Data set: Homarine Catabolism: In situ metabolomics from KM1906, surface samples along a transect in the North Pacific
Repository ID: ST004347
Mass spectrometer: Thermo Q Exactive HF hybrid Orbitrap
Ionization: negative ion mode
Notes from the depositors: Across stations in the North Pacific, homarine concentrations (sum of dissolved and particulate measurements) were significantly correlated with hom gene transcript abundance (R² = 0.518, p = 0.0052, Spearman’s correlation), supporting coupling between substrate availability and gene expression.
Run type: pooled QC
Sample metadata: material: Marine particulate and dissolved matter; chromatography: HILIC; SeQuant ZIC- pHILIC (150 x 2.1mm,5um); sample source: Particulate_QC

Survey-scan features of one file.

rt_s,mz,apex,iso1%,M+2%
471,173.093,8.4e4,-,-
473,312.851,1.1e5,-,-
474,96.959,2.6e5,-,-
474,77.968,2.6e5,-,-
474,200.822,1.1e5,-,-
474,377.866,8.4e4,-,-
475,281.249,7.9e4,-,-
477,80.903,1.5e5,-,-
477,78.905,1.4e5,-,-
477,78.931,1.1e5,-,-
478,80.929,1.8e5,-,-
478,169.849,1.6e5,-,-
478,231.934,1.2e5,-,-
479,256.886,1.1e5,-,-
479,143.920,1.0e5,-,-
480,80.011,1.1e5,-,-
481,242.176,1.1e5,-,-
481,141.000,3.0e5,-,-
481,300.685,2.3e5,-,-
481,227.058,2.2e5,-,-
481,267.735,2.0e5,-,-
481,177.869,1.8e5,-,-
481,136.990,1.8e5,-,-
482,132.056,2.7e5,-,-
482,227.056,2.0e5,-,-
482,145.051,1.6e5,-,-
482,61.115,1.4e5,-,-
482,154.050,1.4e5,-,-
482,157.011,1.2e5,-,-
482,115.039,1.2e5,-,-
483,80.902,1.6e5,-,-
484,80.954,2.6e5,-,-
484,212.236,2.5e5,-,-
484,78.954,2.5e5,-,-
484,78.880,2.4e5,-,-
484,187.097,2.3e5,-,-
484,268.732,2.1e5,-,-
484,98.024,1.1e5,-,-
485,78.930,1.4e5,-,-
485,224.763,9.9e4,-,-
486,152.995,1.7e5,-,-
486,212.132,1.5e5,-,-
486,82.040,1.3e5,-,-
487,91.021,3.1e5,-,-
487,303.887,2.5e5,-,-
487,68.013,2.2e5,-,-
487,86.024,1.5e5,-,-
487,212.017,1.5e5,-,-
487,114.935,1.1e5,-,-
487,296.688,9.1e4,-,-
488,301.889,2.8e5,-,-
488,261.741,2.4e5,-,-
488,303.681,2.3e5,-,-
488,63.999,1.4e5,-,-
488,78.905,1.3e5,-,-
489,109.040,3.9e5,-,-
490,169.849,1.6e5,-,-
490,124.000,8.1e4,-,-
491,75.993,2.3e5,-,-
491,227.201,1.4e5,-,-
491,148.112,1.0e5,-,-
491,345.130,3.2e5,-,-
492,227.052,1.5e5,-,-
492,211.277,1.4e5,-,-
492,116.927,1.2e5,-,-
492,281.249,1.1e5,-,-
492,278.716,7.8e4,-,-
493,222.765,1.6e5,-,-
493,392.820,1.2e5,-,-
493,167.851,1.0e5,-,-
493,207.899,1.0e5,-,-
493,138.022,9.8e4,-,-
494,180.052,1.7e5,-,-
494,201.990,1.1e5,-,-
494,300.009,7.9e4,-,-
495,92.049,2.1e5,-,-
495,312.851,1.3e5,-,-
495,140.965,9.6e4,-,-
495,300.979,9.2e4,-,-
496,228.070,1.1e5,-,-
496,112.998,8.5e4,-,-
497,199.992,1.3e5,-,-
499,141.000,2.3e5,-,-
499,256.886,1.1e5,-,-
500,132.056,3.3e5,-,-
500,92.024,1.8e5,-,-
500,134.035,1.6e5,-,-
500,82.040,1.5e5,-,-
500,150.066,1.1e5,-,-
500,239.140,9.6e4,-,-
501,224.763,1.3e5,-,-
501,154.086,1.1e5,-,-
502,76.990,2.5e5,-,-
502,227.050,1.4e5,-,-
502,98.024,9.7e4,-,-
502,80.011,7.7e4,-,-
503,134.960,3.3e5,-,-
503,143.107,3.0e5,-,-
503,101.023,1.5e5,-,-
503,408.839,1.4e5,-,-
